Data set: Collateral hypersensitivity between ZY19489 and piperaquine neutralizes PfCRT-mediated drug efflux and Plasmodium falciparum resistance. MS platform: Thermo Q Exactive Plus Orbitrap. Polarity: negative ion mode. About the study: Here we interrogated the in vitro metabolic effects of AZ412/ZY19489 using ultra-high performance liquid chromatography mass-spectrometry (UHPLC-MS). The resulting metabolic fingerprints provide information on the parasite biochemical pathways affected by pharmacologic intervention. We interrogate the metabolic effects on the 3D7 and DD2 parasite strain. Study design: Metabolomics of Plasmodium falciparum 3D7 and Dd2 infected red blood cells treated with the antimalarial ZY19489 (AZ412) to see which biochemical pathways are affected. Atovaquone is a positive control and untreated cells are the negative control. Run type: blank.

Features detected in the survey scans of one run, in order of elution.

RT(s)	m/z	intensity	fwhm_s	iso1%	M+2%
1273	374.293	4.8e4	4	-	-
1274	365.283	3.2e5	10	26	-
1274	415.356	2.8e5	8	25	-
1274	384.277	1.2e5	7	-	-
1274	487.377	8.3e4	34	-	-
1274	438.336	6.3e4	15	-	-
1274	610.519	4.8e4	4	-	-
1275	471.418	9.6e4	18	-	-
1275	424.309	9.2e4	16	-	-
1275	333.256	6.7e4	8	-	-
1275	501.357	5.1e4	36	-	-
1275	368.213	5.0e4	3	-	-
1275	334.242	3.9e5	5	15	-
1275	424.345	3.0e5	7	24	-
1275	377.253	2.7e5	5	-	-
1275	430.330	2.5e5	9	20	-
1275	416.314	1.4e5	6	-	-
1275	443.351	1.4e5	12	-	-
1275	368.330	1.3e5	6	-	-
1275	378.339	1.3e5	6	-	-
1275	333.246	8.8e4	5	-	-
1275	556.472	7.6e4	5	-	-
1275	466.392	6.7e4	5	-	-
1275	446.325	6.6e4	9	-	-
1275	375.280	6.4e4	8	-	-
1275	526.424	6.4e4	19	-	-
1275	499.433	5.7e4	10	-	-
1275	284.238	5.4e4	5	-	-
1275	354.286	5.3e4	14	-	-
1275	399.267	5.2e4	4	-	-
1275	460.333	5.0e4	6	-	-
1275	319.217	4.8e4	7	-	-
1276	414.316	4.4e5	6	-	-
1276	404.307	3.7e5	5	-	-
1276	405.254	1.7e5	6	-	-
1276	361.251	1.4e5	6	-	-
1276	406.304	1.1e5	5	-	-
1276	401.260	1.0e5	7	43	-
1276	415.283	6.7e4	6	-	-
1276	447.319	5.4e4	8	-	-
1276	651.571	5.3e4	4	-	-
1276	453.335	3.9e5	7	25	-
1276	427.356	1.1e5	9	-	-
1276	478.320	5.6e4	10	-	-
1276	485.380	4.9e4	5	-	-
1277	485.361	3.2e5	12	26	-
1277	376.272	1.7e5	6	37	-
1277	403.319	1.4e5	18	-	-
1277	420.302	1.3e5	7	-	-
1277	258.208	9.9e4	6	-	-
1277	634.581	8.5e4	5	52	-
1277	524.409	5.8e4	48	-	-
1277	407.251	4.9e4	5	-	-
1278	444.346	2.5e5	8	20	-
1278	316.255	2.1e5	8	-	-
1278	351.222	1.6e5	8	-	-
1278	610.592	7.5e4	9	-	-
1278	381.314	6.8e4	31	-	-
1278	415.275	4.8e4	5	-	-
1278	337.238	1.9e5	8	21	-
1278	375.267	1.4e5	5	-	-
1278	417.334	7.4e4	8	-	-
1279	361.259	2.6e5	9	19	-
1279	299.235	1.5e5	6	-	-
1279	596.528	1.3e5	5	36	-
1279	360.263	1.2e5	8	-	-
1279	461.341	6.7e4	14	-	-
1279	453.298	6.2e4	8	-	-
1279	474.313	5.3e4	8	-	-
1279	611.540	5.0e4	4	-	-
1279	493.330	4.3e5	6	25	-
1279	386.293	4.2e5	6	24	8
1279	391.276	4.2e5	7	18	31
1279	455.315	2.6e5	6	25	-
1279	470.370	2.2e5	17	-	-
1279	374.235	2.1e5	5	25	-
1279	477.318	1.7e5	5	-	-
1279	489.279	1.4e5	5	27	-
1279	510.429	1.2e5	6	31	-
1279	417.222	1.0e5	5	-	-
1279	469.286	9.7e4	5	-	-
1279	476.321	8.7e4	5	-	-
1279	428.340	7.4e4	5	-	-
1279	438.325	7.3e4	8	-	-
1279	299.224	7.2e4	9	-	-
1279	411.244	6.7e4	5	-	-
1279	431.270	6.3e4	5	-	-
1279	530.411	5.7e4	6	-	-
1279	467.281	5.3e4	4	-	-
1280	403.298	3.4e5	6	23	-
1280	466.367	8.1e4	13	-	-
1280	399.361	3.5e5	6	23	-
1281	646.191	4.2e5	7	39	-
1281	472.414	1.6e5	12	30	-
1281	613.544	1.5e5	8	43	-
1281	412.393	8.1e4	11	-	-
1281	406.262	7.8e4	6	-	-
1281	394.317	7.5e4	9	-	-
1281	650.142	6.1e4	6	-	-
1281	426.372	5.1e4	5	-	-
